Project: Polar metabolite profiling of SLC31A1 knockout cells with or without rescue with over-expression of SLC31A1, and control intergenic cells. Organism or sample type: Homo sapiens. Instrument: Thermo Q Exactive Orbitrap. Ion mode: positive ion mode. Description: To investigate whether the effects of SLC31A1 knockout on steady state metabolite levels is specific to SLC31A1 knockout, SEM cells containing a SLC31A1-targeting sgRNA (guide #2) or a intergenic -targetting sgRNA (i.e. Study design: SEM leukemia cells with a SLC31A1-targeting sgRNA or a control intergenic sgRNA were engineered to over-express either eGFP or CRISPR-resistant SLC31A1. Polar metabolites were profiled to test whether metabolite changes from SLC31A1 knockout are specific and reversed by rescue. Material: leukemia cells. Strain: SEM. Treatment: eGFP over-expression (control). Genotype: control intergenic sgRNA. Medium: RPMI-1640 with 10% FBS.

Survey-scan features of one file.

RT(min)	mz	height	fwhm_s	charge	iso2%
7.18	118.082	4.5e5	11	-	-
7.18	140.034	4.5e5	11	-	-
7.18	144.987	4.1e5	10	-	-
7.18	96.081	3.3e5	13	-	-
7.18	206.988	3.2e5	8	-	-
7.18	204.159	2.5e5	14	-	-
7.18	299.119	2.4e5	18	-	-
7.18	220.129	2.4e5	10	-	-
7.18	336.326	2.4e5	110	-	-
7.18	131.118	1.8e5	56	-	-
7.18	277.137	1.7e5	6	-	-
7.18	199.180	1.3e5	10	-	-
7.21	141.077	2.4e5	8	-	-
7.21	209.103	2.2e5	8	-	-
7.21	154.044	2.2e5	85	-	-
7.21	403.230	1.9e5	10	-	-
7.21	155.118	1.6e5	105	-	-
7.21	170.129	1.5e5	62	-	-
7.26	98.071	1.2e6	13	-	-
7.26	440.943	1.1e6	33	1	-
7.26	137.082	1.1e6	14	-	-
7.26	140.082	1.1e6	22	-	-
7.26	97.076	1.0e6	11	-	-
7.26	154.097	8.5e5	11	-	-
7.26	244.094	7.3e5	14	-	-
7.26	204.123	4.4e5	11	-	-
7.26	168.113	4.2e5	6	-	-
7.26	181.108	3.4e5	8	-	-
7.26	175.098	3.3e5	21	-	-
7.26	150.103	2.9e5	13	-	-
7.26	194.104	2.9e5	6	-	-
7.26	100.076	2.7e5	29	-	-
7.26	197.103	2.2e5	6	-	-
7.26	189.113	2.1e5	10	-	-
7.26	220.183	2.1e5	18	-	-
7.26	142.061	1.8e5	22	-	-
7.26	295.050	1.6e5	8	-	-
7.26	394.353	1.4e5	18	-	-
7.29	836.916	1.1e6	6	-	-
7.29	104.107	7.8e5	22	-	-
7.29	166.097	6.8e5	81	-	-
7.29	309.065	4.4e5	21	-	-
7.29	354.202	3.2e5	30	-	-
7.29	858.898	2.7e5	16	-	-
7.29	216.196	1.9e5	116	-	-
7.32	122.089	6.2e5	8	-	-
7.32	204.087	3.6e5	35	-	-
7.34	137.034	1.4e6	11	-	-
7.34	116.084	1.4e6	14	-	-
7.34	116.057	1.3e6	13	-	-
7.34	116.056	1.3e6	8	-	-
7.34	116.080	1.1e6	11	-	-
7.34	116.085	7.7e5	17	-	-
7.34	116.053	4.8e5	17	-	-
7.34	119.078	3.7e5	16	-	-
7.34	116.093	3.1e5	19	-	-
7.34	121.069	2.7e5	16	-	-
7.34	195.038	2.2e5	24	-	-
7.34	778.517	2.1e5	11	-	-
7.37	116.079	1.3e6	17	-	-
7.37	121.088	8.1e5	17	-	-
7.37	327.158	7.4e5	21	-	-
7.37	221.017	4.0e5	22	-	-
7.37	122.120	3.1e5	19	-	-
7.37	456.918	2.7e5	30	-	-
7.37	74.072	2.4e5	16	-	-
7.37	229.191	1.6e5	33	-	-
7.40	122.089	8.4e5	17	-	-
7.40	184.073	6.1e5	21	-	-
7.40	193.108	6.1e5	14	-	-
7.40	139.098	6.0e5	16	-	-
7.40	229.082	5.9e5	21	-	-
7.40	165.113	5.6e5	22	-	-
7.40	85.076	4.2e5	25	-	-
7.40	102.066	4.1e5	21	-	-
7.40	138.103	3.9e5	24	-	-
7.40	207.626	3.2e5	13	-	-
7.40	114.066	2.6e5	35	-	-
7.40	382.140	2.0e5	27	-	-
7.40	398.229	1.9e5	11	-	-
7.42	151.098	1.3e6	16	-	-
7.42	219.019	7.2e5	19	-	-
7.42	160.034	4.5e5	11	-	-
7.42	172.097	3.7e5	56	-	-
7.42	71.062	1.9e5	14	-	-
7.42	243.965	1.8e5	16	-	-
7.42	98.060	1.7e5	19	-	-
7.45	116.105	1.8e6	6	-	-
7.45	176.092	1.2e6	22	-	-
7.45	122.080	9.7e5	16	-	-
7.45	163.111	4.2e5	16	-	-
7.45	122.048	3.7e5	17	-	-
7.45	310.176	3.6e5	33	-	-
7.45	122.090	2.9e5	11	-	-
7.45	131.162	2.8e5	48	-	-
7.47	126.102	8.6e5	14	-	-
7.47	163.098	7.2e5	16	-	-
7.47	155.093	6.2e5	17	-	-
7.47	127.087	5.7e5	25	-	-
7.47	178.109	5.7e5	11	-	-
